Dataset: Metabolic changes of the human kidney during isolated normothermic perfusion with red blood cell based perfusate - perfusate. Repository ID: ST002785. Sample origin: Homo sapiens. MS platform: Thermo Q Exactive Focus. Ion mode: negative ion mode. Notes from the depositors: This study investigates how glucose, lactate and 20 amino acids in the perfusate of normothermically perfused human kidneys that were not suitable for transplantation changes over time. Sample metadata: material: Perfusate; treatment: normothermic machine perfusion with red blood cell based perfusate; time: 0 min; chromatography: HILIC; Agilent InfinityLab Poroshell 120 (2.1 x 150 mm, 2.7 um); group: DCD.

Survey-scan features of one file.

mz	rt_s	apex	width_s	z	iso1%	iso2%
131.061	342	4.7e4	17	-	-	-
152.035	342	3.3e4	76	-	-	-
89.002	342	2.6e5	5	-	-	-
221.104	342	2.0e5	271	-	-	-
235.120	342	6.6e4	211	-	-	-
181.060	342	5.4e4	12	-	-	-
135.031	342	3.0e4	10	-	-	-
186.972	342	5.2e4	10	-	-	-
105.019	343	4.0e4	5	-	-	-
89.047	343	2.4e5	1	-	-	-
180.059	343	2.3e5	57	-	-	-
174.002	343	2.3e5	73	-	-	-
202.041	343	9.7e4	39	-	-	-
89.046	344	2.3e5	1	-	-	-
89.001	344	2.0e5	1	-	-	-
381.047	344	4.1e4	26	-	-	-
135.027	344	1.4e5	50	-	-	-
194.093	345	6.6e4	205	-	-	-
172.030	345	5.5e4	52	-	-	-
92.034	345	4.8e4	4	-	-	-
89.042	346	4.3e4	15	-	-	-
227.130	346	3.1e4	62	-	-	-
186.923	346	4.0e4	49	-	-	-
156.056	346	2.9e4	14	-	-	-
89.007	347	4.9e4	7	-	-	-
71.014	347	5.9e4	7	-	-	-
237.005	347	4.5e4	29	-	-	-
276.077	348	1.9e5	65	-	-	-
278.076	348	9.0e4	56	-	-	-
105.019	348	4.2e4	3	-	-	-
89.002	348	2.2e5	2	-	-	-
158.956	348	8.7e4	133	-	-	-
285.270	348	3.0e4	54	-	-	-
187.001	348	4.8e4	18	-	-	-
271.092	349	3.1e4	14	-	-	-
125.900	350	2.9e4	10	-	-	-
89.047	351	2.2e5	8	-	-	-
186.975	351	3.5e4	19	-	-	-
118.927	353	3.6e4	12	-	-	-
89.003	354	1.1e5	2	-	-	-
89.047	354	1.5e5	2	-	-	-
373.061	354	7.3e4	51	-	-	-
92.034	354	4.7e4	9	-	-	-
89.006	355	3.7e4	3	-	-	-
132.035	356	5.2e4	73	-	-	-
89.001	356	1.6e5	4	-	-	-
179.034	357	4.5e4	50	-	-	-
89.047	358	1.6e5	5	-	-	-
129.017	359	9.3e4	116	-	-	-
89.006	359	3.9e4	4	-	-	-
151.061	361	3.1e4	27	-	-	-
92.034	361	3.8e4	3	-	-	-
89.047	362	1.7e5	6	-	-	-
89.001	362	1.1e5	4	-	-	-
89.006	362	3.3e4	5	-	-	-
118.927	364	3.7e4	8	-	-	-
89.002	364	1.5e5	9	-	-	-
304.977	365	3.3e4	27	-	-	-
92.034	366	5.0e4	7	-	-	-
89.002	368	1.3e5	4	-	-	-
157.011	368	8.6e4	128	-	-	-
180.078	368	5.7e4	240	-	-	-
183.027	368	3.8e4	51	-	-	-
367.105	371	5.1e4	34	-	-	-
89.047	373	1.2e5	7	-	-	-
89.002	374	1.2e5	2	-	-	-
92.034	375	4.3e4	12	-	-	-
89.047	376	1.1e5	2	-	-	-
89.001	376	8.9e4	3	-	-	-
164.091	376	5.4e4	240	-	-	-
192.078	381	4.7e4	240	-	-	-
135.045	384	4.3e4	320	-	-	-
89.047	385	9.7e4	7	-	-	-
134.080	388	4.0e4	239	-	-	-
89.046	390	8.4e4	7	-	-	-
155.874	390	4.7e4	119	-	-	-
89.001	390	8.7e4	2	-	-	-
161.935	392	4.1e4	124	-	-	-
247.892	393	3.6e4	53	-	-	-
245.894	394	2.3e5	81	-	-	-
127.001	395	1.3e5	4	-	-	-
116.010	395	5.4e4	248	-	-	-
89.002	396	7.7e4	7	-	-	-
89.047	398	6.3e4	4	-	-	-
157.872	398	2.9e4	58	-	-	-
238.913	401	3.0e4	83	-	-	-
176.983	406	3.5e4	67	-	-	-
89.047	409	6.0e4	10	-	-	-
96.986	410	8.4e4	310	-	-	-
171.947	412	3.5e4	76	-	-	-
89.002	413	5.6e4	3	-	-	-
89.002	415	5.4e4	3	-	-	-
207.089	415	3.1e4	86	-	-	-
554.346	426	5.5e4	23	-	-	-
187.051	426	3.5e4	74	-	-	-
89.002	432	3.8e4	6	-	-	-
89.002	434	3.9e4	9	-	-	-
248.080	437	4.2e4	34	-	-	-
143.991	439	4.4e4	70	-	-	-
165.837	439	1.4e5	58	-	-	-
